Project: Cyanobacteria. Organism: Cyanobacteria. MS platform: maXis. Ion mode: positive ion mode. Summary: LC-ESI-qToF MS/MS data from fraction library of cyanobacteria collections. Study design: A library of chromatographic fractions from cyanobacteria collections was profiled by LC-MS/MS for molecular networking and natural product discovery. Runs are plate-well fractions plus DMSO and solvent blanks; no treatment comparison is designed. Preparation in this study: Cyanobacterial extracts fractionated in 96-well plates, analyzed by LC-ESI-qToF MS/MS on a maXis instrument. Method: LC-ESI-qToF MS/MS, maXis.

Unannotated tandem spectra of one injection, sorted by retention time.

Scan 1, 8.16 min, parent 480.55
226.95 | 5%
228.23 | 8%
254.29 | 7%
256.26 | 7%
256.30 | 9%
345.90 | 9%
371.16 | 6%
420.89 | 7%
438.98 | 7%
439.13 | 9%
441.13 | 7%
441.30 | 17%
442.31 | 8%
477.35 | 9%
477.48 | 6%
478.23 | 13%
478.49 | 9%
478.54 | 14%
480.55 | 100%

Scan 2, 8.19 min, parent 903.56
158.67 | 6%
158.96 | 17%
160.00 | 7%
160.97 | 6%
226.95 | 100%
237.22 | 7%
242.92 | 6%
243.94 | 6%
294.94 | 17%
352.81 | 7%
362.93 | 19%
363.95 | 6%
396.41 | 6%
430.92 | 18%
435.16 | 6%
477.91 | 6%
498.90 | 12%
519.23 | 6%
537.23 | 6%
539.25 | 6%
565.24 | 6%
581.20 | 6%
625.27 | 8%
631.26 | 12%
632.25 | 6%
634.88 | 29%
660.30 | 6%
702.87 | 25%
741.51 | 7%
770.86 | 23%
771.87 | 6%
838.84 | 8%
855.33 | 6%
889.86 | 6%
901.79 | 6%
903.56 | 30%

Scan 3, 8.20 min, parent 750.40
91.01 | 4%
158.96 | 11%
226.95 | 17%
258.27 | 4%
325.15 | 5%
344.35 | 5%
362.93 | 13%
395.21 | 4%
430.91 | 12%
434.89 | 6%
446.88 | 5%
447.91 | 5%
494.54 | 5%
515.90 | 4%
522.60 | 7%
624.88 | 5%
641.20 | 5%
653.31 | 4%
654.32 | 7%
654.89 | 5%
685.43 | 8%
686.44 | 6%
693.35 | 6%
709.39 | 100%
710.39 | 53%
711.38 | 54%
712.38 | 16%
713.39 | 12%
713.51 | 5%
727.39 | 5%
746.84 | 5%
746.89 | 4%
747.49 | 5%
747.85 | 12%
750.41 | 5%
750.51 | 5%

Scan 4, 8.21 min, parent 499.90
55.05 | 4%
65.38 | 4%
90.98 | 10%
94.32 | 5%
137.19 | 5%
158.97 | 25%
182.96 | 4%
184.89 | 5%
226.95 | 100%
227.02 | 5%
227.95 | 5%
228.97 | 4%
229.95 | 6%
243.28 | 4%
252.87 | 4%
294.94 | 8%
295.00 | 5%
320.86 | 6%
362.93 | 25%
363.92 | 4%
385.16 | 4%
430.91 | 10%
434.90 | 5%
436.06 | 4%
465.25 | 4%
466.31 | 6%
488.82 | 4%
496.58 | 51%
496.83 | 6%
497.32 | 4%
497.58 | 9%
497.82 | 7%
498.31 | 4%

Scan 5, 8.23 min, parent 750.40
158.96 | 13%
162.94 | 10%
226.96 | 11%
242.93 | 9%
260.24 | 8%
264.17 | 10%
277.14 | 9%
314.27 | 10%
379.92 | 8%
430.92 | 9%
495.58 | 13%
499.89 | 9%
499.92 | 7%
523.59 | 8%
550.47 | 8%
555.23 | 9%
556.88 | 8%
566.91 | 7%
594.24 | 8%
624.87 | 8%
626.87 | 7%
650.64 | 8%
686.48 | 8%
695.33 | 8%
709.17 | 10%
709.38 | 100%
709.58 | 12%
710.39 | 59%
711.38 | 55%
712.38 | 29%
712.48 | 9%
746.68 | 8%
747.63 | 7%
747.86 | 17%
750.07 | 9%
750.54 | 10%

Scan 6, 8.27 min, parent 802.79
81.93 | 7%
158.97 | 12%
201.13 | 8%
213.05 | 8%
216.93 | 7%
218.95 | 11%
226.95 | 100%
227.96 | 10%
242.94 | 10%
249.19 | 7%
305.24 | 7%
329.24 | 9%
355.17 | 8%
362.92 | 15%
400.90 | 8%
430.91 | 25%
431.90 | 8%
435.17 | 7%
437.35 | 8%
491.85 | 7%
493.04 | 7%
498.90 | 18%
518.57 | 7%
529.80 | 8%
566.89 | 11%
566.93 | 15%
598.83 | 7%
634.87 | 14%
692.79 | 10%
704.87 | 9%
733.73 | 8%
734.65 | 7%
762.82 | 7%
785.55 | 8%
798.74 | 8%
799.68 | 11%

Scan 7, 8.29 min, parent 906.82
158.96 | 8%
205.14 | 5%
226.95 | 100%
227.95 | 5%
269.13 | 5%
362.93 | 28%
363.94 | 5%
368.04 | 5%
430.91 | 13%
431.92 | 5%
437.15 | 5%
498.90 | 5%
503.26 | 5%
505.22 | 5%
537.22 | 5%
538.25 | 9%
542.31 | 5%
555.28 | 5%
566.89 | 17%
567.89 | 5%
580.45 | 5%
581.21 | 6%
587.26 | 6%
607.29 | 5%
613.25 | 8%
631.25 | 18%
634.87 | 12%
635.88 | 5%
702.85 | 24%
770.85 | 23%
771.86 | 7%
838.84 | 6%
851.82 | 5%
854.30 | 7%
870.41 | 5%
903.58 | 10%

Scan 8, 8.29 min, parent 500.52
80.06 | 4%
158.96 | 27%
226.91 | 4%
226.95 | 100%
227.95 | 8%
228.96 | 4%
294.94 | 22%
295.95 | 7%
362.93 | 41%
363.92 | 6%
430.92 | 12%
431.28 | 4%
433.93 | 5%
497.57 | 11%
500.52 | 10%

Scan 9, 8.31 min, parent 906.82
48.55 | 8%
158.96 | 12%
226.95 | 100%
226.98 | 11%
294.94 | 21%
299.02 | 8%
362.93 | 40%
430.91 | 42%
468.91 | 8%
474.34 | 8%
488.22 | 7%
494.56 | 7%
498.90 | 24%
533.26 | 7%
555.23 | 12%
558.22 | 7%
565.24 | 8%
566.89 | 12%
567.42 | 7%
582.76 | 8%
583.22 | 7%
589.26 | 9%
594.27 | 7%
614.24 | 10%
631.25 | 40%
632.26 | 13%
634.87 | 19%
702.86 | 30%
770.85 | 43%
771.87 | 9%
804.88 | 8%
838.84 | 19%
840.84 | 8%
852.79 | 8%
904.57 | 16%
906.81 | 8%

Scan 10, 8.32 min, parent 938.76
158.96 | 18%
218.92 | 7%
219.10 | 10%
226.95 | 100%
242.92 | 9%
294.94 | 12%
324.88 | 8%
362.93 | 33%
414.37 | 9%
430.92 | 30%
498.90 | 12%
499.90 | 7%
520.27 | 11%
520.60 | 8%
521.51 | 10%
522.59 | 15%
523.61 | 14%
558.32 | 8%
558.86 | 7%
566.89 | 16%
608.89 | 8%
629.49 | 7%
634.87 | 8%
638.88 | 8%
651.91 | 9%
702.86 | 14%
703.87 | 8%
770.83 | 12%
783.85 | 9%
805.36 | 8%
838.83 | 8%
869.07 | 9%
887.92 | 8%
906.72 | 9%
935.69 | 15%
938.85 | 7%

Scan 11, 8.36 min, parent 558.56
90.98 | 4%
122.95 | 4%
158.96 | 3%
162.94 | 4%
216.92 | 4%
218.92 | 4%
226.95 | 18%
230.93 | 3%
279.19 | 8%
280.20 | 4%
289.90 | 3%
294.94 | 4%
298.94 | 5%
330.13 | 5%
340.25 | 3%
352.90 | 10%
353.02 | 5%
353.09 | 4%
362.92 | 4%
363.95 | 5%
420.88 | 3%
422.88 | 8%
422.97 | 4%
424.90 | 4%
430.92 | 6%
516.51 | 3%
517.51 | 3%
518.99 | 4%
555.33 | 6%
555.84 | 4%
556.33 | 3%
556.54 | 4%
556.61 | 6%
558.43 | 3%
558.48 | 8%
558.56 | 100%

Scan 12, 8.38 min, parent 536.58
123.12 | 4%
133.10 | 5%
144.13 | 3%
179.09 | 3%
209.13 | 4%
226.95 | 7%
227.95 | 5%
265.95 | 4%
270.28 | 3%
270.30 | 4%
271.08 | 4%
275.19 | 4%
282.29 | 4%
284.30 | 7%
285.30 | 3%
319.24 | 4%
324.80 | 5%
332.19 | 3%
347.26 | 3%
362.94 | 7%
378.75 | 4%
392.39 | 4%
404.91 | 7%
430.92 | 4%
431.75 | 4%
441.29 | 6%
473.10 | 4%
492.54 | 5%
499.30 | 3%
501.27 | 4%
533.34 | 3%
533.56 | 5%
533.82 | 5%
534.31 | 5%
534.56 | 10%
536.58 | 100%

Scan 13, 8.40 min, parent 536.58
132.99 | 6%
158.96 | 5%
162.94 | 4%
200.95 | 4%
201.49 | 6%
203.17 | 4%
222.14 | 5%
226.95 | 9%
227.96 | 8%
230.92 | 4%
235.14 | 4%
282.31 | 3%
283.60 | 4%
284.29 | 6%
337.03 | 3%
362.93 | 7%
372.16 | 3%
373.91 | 4%
430.36 | 3%
444.38 | 7%
445.37 | 3%
465.80 | 4%
467.23 | 3%
487.91 | 5%
492.55 | 4%
494.52 | 5%
518.58 | 4%
520.55 | 6%
521.54 | 4%
533.33 | 5%
533.57 | 5%
533.83 | 7%
534.58 | 5%
536.32 | 3%
536.44 | 5%
536.58 | 100%

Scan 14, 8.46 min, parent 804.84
105.40 | 8%
139.10 | 13%
146.12 | 13%
158.96 | 70%
226.95 | 100%
228.95 | 15%
243.91 | 11%
263.12 | 10%
264.93 | 9%
301.22 | 9%
362.93 | 31%
362.97 | 8%
365.24 | 7%
430.91 | 44%
431.32 | 8%
431.92 | 7%
432.92 | 9%
494.56 | 10%
498.90 | 18%
500.89 | 7%
522.59 | 9%
566.88 | 19%
583.88 | 9%
629.07 | 8%
634.88 | 19%
635.88 | 8%
664.31 | 10%
667.83 | 10%
669.18 | 8%
702.85 | 10%
726.67 | 7%
770.87 | 13%
800.82 | 9%
802.69 | 8%
804.72 | 13%
804.81 | 10%

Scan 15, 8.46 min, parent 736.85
158.96 | 18%
226.95 | 100%
227.95 | 7%
329.24 | 7%
361.80 | 8%
362.92 | 39%
430.91 | 41%
441.12 | 7%
441.30 | 8%
467.52 | 7%
472.35 | 6%
479.38 | 7%
494.59 | 7%
498.89 | 23%
522.59 | 5%
523.60 | 7%
539.91 | 7%
566.88 | 17%
567.91 | 9%
634.88 | 20%
702.87 | 6%
733.58 | 7%
736.50 | 6%
736.58 | 6%
736.65 | 6%

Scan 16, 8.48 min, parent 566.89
65.77 | 11%
145.10 | 6%
158.96 | 48%
159.97 | 8%
226.95 | 100%
227.95 | 7%
252.92 | 7%
264.14 | 7%
294.94 | 36%
295.69 | 6%
297.32 | 7%
312.32 | 8%
320.86 | 7%
345.12 | 7%
362.92 | 75%
364.93 | 8%
386.99 | 7%
430.92 | 73%
431.90 | 9%
433.99 | 8%
437.86 | 6%
457.25 | 7%
466.53 | 11%
498.88 | 6%
498.91 | 9%
500.94 | 8%
505.00 | 8%
520.57 | 7%
521.57 | 5%
529.43 | 6%
564.51 | 8%
564.60 | 9%
564.84 | 8%
566.57 | 6%
566.62 | 17%
566.90 | 6%

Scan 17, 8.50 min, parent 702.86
158.96 | 18%
226.95 | 65%
227.95 | 6%
294.94 | 5%
362.93 | 41%
430.91 | 100%
431.92 | 6%
432.91 | 5%
498.90 | 33%
499.90 | 4%
566.89 | 31%
634.88 | 5%
702.61 | 8%
702.87 | 8%

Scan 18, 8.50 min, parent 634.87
90.98 | 4%
90.99 | 9%
158.96 | 44%
161.23 | 4%
174.93 | 4%
203.90 | 6%
226.95 | 100%
227.95 | 6%
228.95 | 5%
247.03 | 5%
252.87 | 4%
286.81 | 5%
292.96 | 6%
294.93 | 7%
295.95 | 4%
361.24 | 4%
362.40 | 5%
362.93 | 69%
363.93 | 6%
366.47 | 4%
366.90 | 5%
374.30 | 4%
427.24 | 5%
430.91 | 60%
432.92 | 6%
498.90 | 8%
499.90 | 5%
566.89 | 11%
569.39 | 12%
570.40 | 5%
632.45 | 5%
634.72 | 4%
634.95 | 5%

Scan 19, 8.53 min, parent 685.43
117.67 | 3%
158.96 | 6%
223.14 | 3%
226.95 | 32%
227.96 | 5%
243.94 | 6%
298.91 | 4%
362.93 | 7%
362.98 | 4%
396.85 | 3%
398.92 | 3%
413.02 | 4%
426.28 | 4%
428.08 | 4%
430.91 | 6%
431.92 | 4%
440.99 | 3%
447.89 | 4%
466.24 | 4%
466.54 | 3%
472.90 | 5%
498.90 | 3%
504.89 | 3%
512.11 | 4%
512.19 | 3%
515.88 | 3%
520.79 | 4%
522.60 | 3%
617.55 | 4%
629.90 | 4%
642.11 | 4%
681.47 | 5%
683.39 | 5%
685.44 | 100%
685.58 | 4%
685.67 | 3%

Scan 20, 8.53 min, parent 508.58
226.95 | 10%
243.95 | 4%
254.11 | 3%
256.27 | 5%
256.30 | 8%
280.29 | 4%
362.93 | 4%
371.16 | 4%
371.20 | 4%
441.29 | 5%
442.30 | 4%
446.44 | 4%
506.53 | 9%
506.56 | 15%
508.58 | 100%

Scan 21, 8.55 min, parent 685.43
150.13 | 5%
158.96 | 5%
226.95 | 28%
265.20 | 5%
267.12 | 4%
272.44 | 6%
298.92 | 4%
343.12 | 4%
362.93 | 10%
378.90 | 4%
388.88 | 4%
392.83 | 4%
395.88 | 4%
409.27 | 8%
412.86 | 5%
418.02 | 4%
430.91 | 8%
447.89 | 4%
463.12 | 4%
466.22 | 4%
498.91 | 8%
500.90 | 4%
522.65 | 5%
547.30 | 4%
553.45 | 4%
562.27 | 4%
566.90 | 4%
650.44 | 6%
652.39 | 4%
662.12 | 4%
670.11 | 4%
670.38 | 4%
679.43 | 4%
683.63 | 4%
685.44 | 100%
685.56 | 5%

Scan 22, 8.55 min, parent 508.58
158.97 | 6%
175.03 | 4%
226.95 | 6%
228.24 | 5%
256.26 | 6%
391.65 | 6%
395.22 | 5%
441.30 | 7%
464.52 | 6%
477.20 | 5%
483.32 | 4%
492.30 | 6%
492.52 | 4%
505.53 | 4%
505.58 | 6%
506.56 | 8%
508.58 | 100%
508.79 | 5%

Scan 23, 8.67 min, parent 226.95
76.05 | 10%
84.72 | 8%
90.97 | 9%
99.97 | 8%
143.96 | 22%
158.96 | 100%
162.97 | 12%
177.13 | 8%
182.89 | 8%
187.12 | 10%
197.11 | 10%
209.19 | 7%
213.95 | 7%
225.15 | 9%
225.19 | 8%
227.15 | 9%

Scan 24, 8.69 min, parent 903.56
123.49 | 6%
158.96 | 20%
219.70 | 9%
226.95 | 100%
227.96 | 7%
301.27 | 6%
362.93 | 38%
372.15 | 7%
430.91 | 28%
431.92 | 11%
460.22 | 7%
461.23 | 6%
474.30 | 8%
484.55 | 8%
489.89 | 7%
498.89 | 13%
515.24 | 7%
538.28 | 7%
566.88 | 13%
575.26 | 7%
601.30 | 7%
605.27 | 6%
624.31 | 8%
625.27 | 9%
626.27 | 7%
630.84 | 7%
634.87 | 18%
661.30 | 8%
702.86 | 14%
703.85 | 8%
703.89 | 6%
766.83 | 8%
770.85 | 32%
819.55 | 6%
903.55 | 15%
903.67 | 8%

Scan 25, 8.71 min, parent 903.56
116.27 | 5%
146.44 | 6%
158.97 | 9%
160.97 | 6%
226.95 | 100%
322.89 | 5%
362.93 | 26%
363.92 | 7%
404.30 | 5%
430.91 | 19%
431.91 | 5%
452.48 | 14%
472.90 | 7%
473.25 | 6%
485.23 | 5%
498.73 | 5%
498.90 | 10%
505.26 | 8%
515.24 | 8%
517.27 | 5%
562.36 | 10%
566.89 | 19%
576.27 | 8%
579.36 | 5%
607.27 | 7%
623.25 | 6%
634.88 | 22%
661.30 | 7%
661.39 | 5%
662.31 | 6%
702.87 | 20%
703.87 | 5%
770.86 | 18%
838.83 | 5%
900.72 | 6%
903.57 | 18%

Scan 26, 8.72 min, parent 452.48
94.05 | 2%
143.15 | 2%
144.98 | 2%
158.97 | 2%
180.99 | 3%
191.49 | 2%
200.20 | 2%
201.21 | 2%
202.09 | 2%
218.11 | 2%
226.96 | 4%
228.23 | 3%
229.24 | 2%
254.28 | 2%
256.27 | 3%
259.02 | 3%
261.02 | 3%
296.39 | 2%
315.16 | 2%
315.19 | 2%
362.94 | 2%
368.82 | 4%
383.09 | 2%
385.18 | 2%
386.27 | 2%
386.99 | 2%
415.95 | 2%
445.26 | 2%
449.47 | 2%
450.24 | 2%
450.30 | 3%
450.53 | 2%
452.30 | 3%
452.37 | 2%
452.48 | 100%
452.78 | 2%

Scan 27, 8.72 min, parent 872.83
158.96 | 19%
226.95 | 100%
242.93 | 9%
294.94 | 50%
362.93 | 29%
381.12 | 12%
402.85 | 9%
425.45 | 9%
427.27 | 10%
430.91 | 18%
434.89 | 10%
450.12 | 10%
491.35 | 9%
498.90 | 27%
541.89 | 9%
566.90 | 16%
569.39 | 9%
598.84 | 10%
635.91 | 8%
703.86 | 9%
734.80 | 9%
804.73 | 8%
813.82 | 10%
830.76 | 11%
836.93 | 9%
838.83 | 9%
838.87 | 8%
839.83 | 11%
869.60 | 12%
869.70 | 10%
869.74 | 13%
870.73 | 14%
870.78 | 13%
871.22 | 9%
872.72 | 8%
872.89 | 12%

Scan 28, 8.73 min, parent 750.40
158.96 | 9%
226.95 | 43%
227.96 | 9%
263.13 | 10%
270.97 | 11%
272.17 | 10%
275.04 | 10%
294.94 | 14%
320.86 | 12%
344.94 | 10%
383.92 | 11%
430.83 | 10%
466.53 | 16%
499.91 | 10%
510.90 | 9%
556.82 | 11%
567.25 | 8%
573.17 | 9%
577.39 | 12%
634.92 | 11%
660.86 | 9%
686.45 | 10%
702.88 | 10%
709.38 | 100%
709.52 | 9%
710.38 | 40%
711.21 | 10%
711.38 | 67%
712.38 | 26%
713.37 | 11%
728.81 | 9%
746.85 | 10%
747.50 | 10%
747.57 | 9%
747.85 | 14%
748.87 | 9%

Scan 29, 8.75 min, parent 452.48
143.14 | 2%
158.96 | 3%
174.13 | 3%
182.18 | 2%
200.25 | 3%
203.91 | 3%
207.96 | 3%
226.95 | 4%
228.23 | 5%
228.26 | 2%
230.93 | 3%
256.26 | 3%
261.18 | 2%
262.03 | 3%
264.87 | 3%
284.30 | 3%
294.94 | 2%
307.90 | 3%
317.90 | 3%
319.18 | 3%
338.32 | 2%
362.92 | 5%
367.47 | 2%
385.24 | 2%
398.44 | 2%
404.27 | 2%
407.33 | 2%
449.32 | 3%
449.35 | 2%
449.45 | 4%
450.26 | 2%
450.50 | 3%
452.30 | 4%
452.48 | 100%
452.80 | 5%
452.86 | 3%

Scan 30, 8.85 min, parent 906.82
127.07 | 6%
158.96 | 14%
159.96 | 6%
160.38 | 7%
226.95 | 100%
294.94 | 17%
295.96 | 6%
298.92 | 6%
345.24 | 7%
359.05 | 7%
362.93 | 21%
363.93 | 6%
364.94 | 7%
430.91 | 21%
431.93 | 8%
466.24 | 8%
494.57 | 7%
498.90 | 16%
520.25 | 10%
532.22 | 7%
538.30 | 6%
561.62 | 6%
566.88 | 23%
582.22 | 7%
609.30 | 7%
631.24 | 9%
631.46 | 7%
634.87 | 31%
702.87 | 21%
770.84 | 22%
771.85 | 10%
772.85 | 8%
813.78 | 6%
839.31 | 7%
903.58 | 10%
904.57 | 11%

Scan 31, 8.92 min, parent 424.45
123.08 | 8%
147.94 | 8%
200.20 | 17%
216.92 | 7%
218.92 | 8%
226.95 | 12%
256.26 | 7%
257.27 | 7%
258.29 | 11%
286.90 | 7%
296.24 | 9%
357.15 | 9%
358.15 | 7%
381.00 | 7%
386.18 | 7%
420.64 | 8%
421.34 | 7%
422.18 | 9%
422.42 | 9%
424.25 | 9%
424.30 | 9%
424.45 | 100%
424.79 | 7%

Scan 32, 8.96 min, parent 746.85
134.99 | 10%
158.96 | 16%
159.98 | 10%
175.96 | 10%
205.04 | 8%
226.95 | 28%
256.74 | 11%
322.16 | 9%
343.26 | 8%
362.93 | 11%
369.35 | 14%
378.88 | 9%
414.78 | 12%
430.91 | 14%
447.90 | 17%
473.14 | 8%
494.57 | 8%
495.57 | 11%
508.87 | 8%
515.89 | 9%
517.45 | 8%
522.61 | 8%
572.18 | 9%
679.89 | 9%
693.35 | 7%
708.53 | 9%
709.38 | 100%
709.77 | 13%
710.38 | 30%
710.49 | 9%
711.37 | 12%
716.36 | 5%
744.82 | 19%
744.92 | 8%
745.34 | 9%
746.85 | 15%

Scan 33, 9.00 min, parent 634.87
124.12 | 5%
158.96 | 42%
159.97 | 7%
226.95 | 100%
227.95 | 8%
236.74 | 6%
250.16 | 5%
294.93 | 10%
295.17 | 5%
310.89 | 7%
362.93 | 78%
363.94 | 13%
368.39 | 7%
368.81 | 6%
369.20 | 6%
381.29 | 5%
382.43 | 6%
420.32 | 7%
430.92 | 55%
431.92 | 15%
432.42 | 6%
457.39 | 5%
498.91 | 12%
499.91 | 5%
534.57 | 5%
566.89 | 16%
567.89 | 5%
570.41 | 7%
600.41 | 7%
610.41 | 6%
619.63 | 6%
631.45 | 5%
632.27 | 5%
632.55 | 8%
632.62 | 6%
633.35 | 5%

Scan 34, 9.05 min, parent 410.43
158.15 | 17%
211.06 | 8%
243.95 | 7%
267.17 | 7%
272.97 | 8%
277.91 | 8%
368.99 | 7%
410.20 | 9%
410.25 | 6%
410.43 | 100%
410.76 | 7%

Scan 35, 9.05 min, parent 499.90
60.58 | 4%
158.96 | 13%
226.95 | 100%
227.95 | 8%
255.30 | 5%
292.96 | 5%
294.94 | 8%
362.93 | 14%
363.93 | 6%
430.90 | 15%
496.57 | 18%
497.58 | 8%
500.29 | 4%

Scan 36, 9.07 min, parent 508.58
158.98 | 1%
175.98 | 1%
226.98 | 3%
242.31 | 1%
256.32 | 1%
257.29 | 1%
270.35 | 1%
282.35 | 1%
284.32 | 2%
284.36 | 1%
305.01 | 1%
306.93 | 1%
326.37 | 1%
373.00 | 1%
374.92 | 1%
394.85 | 1%
398.68 | 1%
430.97 | 1%
432.47 | 1%
434.94 | 1%
440.20 | 2%
441.34 | 2%
465.57 | 1%
489.96 | 1%
491.04 | 1%
491.59 | 1%
493.58 | 1%
505.40 | 1%
505.57 | 1%
506.09 | 1%
506.40 | 2%
506.58 | 1%
506.62 | 3%
506.98 | 2%
508.64 | 100%
508.78 | 2%

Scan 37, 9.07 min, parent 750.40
226.98 | 6%
693.43 | 10%
709.46 | 100%
710.46 | 51%
711.46 | 54%
712.46 | 14%
713.45 | 5%
750.48 | 4%

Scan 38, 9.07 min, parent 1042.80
91.78 | 9%
144.10 | 11%
158.98 | 16%
226.98 | 75%
227.98 | 13%
294.97 | 31%
362.97 | 100%
363.97 | 14%
405.02 | 11%
430.96 | 46%
431.04 | 9%
467.59 | 9%
472.96 | 9%
494.61 | 14%
495.61 | 14%
498.96 | 21%
515.03 | 10%
522.65 | 13%
523.65 | 13%
524.68 | 9%
556.93 | 9%
566.95 | 22%
567.96 | 9%
702.95 | 9%
770.93 | 50%
860.81 | 9%
878.00 | 10%
886.71 | 9%
906.93 | 19%
907.04 | 9%
920.88 | 10%
940.96 | 10%
941.88 | 9%
1004.90 | 9%
1013.95 | 12%
1042.91 | 16%

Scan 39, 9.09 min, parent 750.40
709.46 | 100%
710.46 | 49%
711.46 | 55%
712.46 | 16%
713.46 | 4%

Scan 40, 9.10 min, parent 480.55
104.93 | 8%
226.98 | 8%
227.97 | 7%
242.30 | 7%
243.98 | 4%
282.35 | 8%
338.38 | 8%
347.23 | 8%
394.79 | 6%
399.16 | 6%
433.83 | 7%
440.19 | 6%
441.18 | 6%
441.35 | 11%
442.18 | 6%
442.35 | 5%
477.41 | 7%
478.31 | 7%
478.55 | 7%
478.58 | 8%
480.29 | 6%
480.60 | 100%
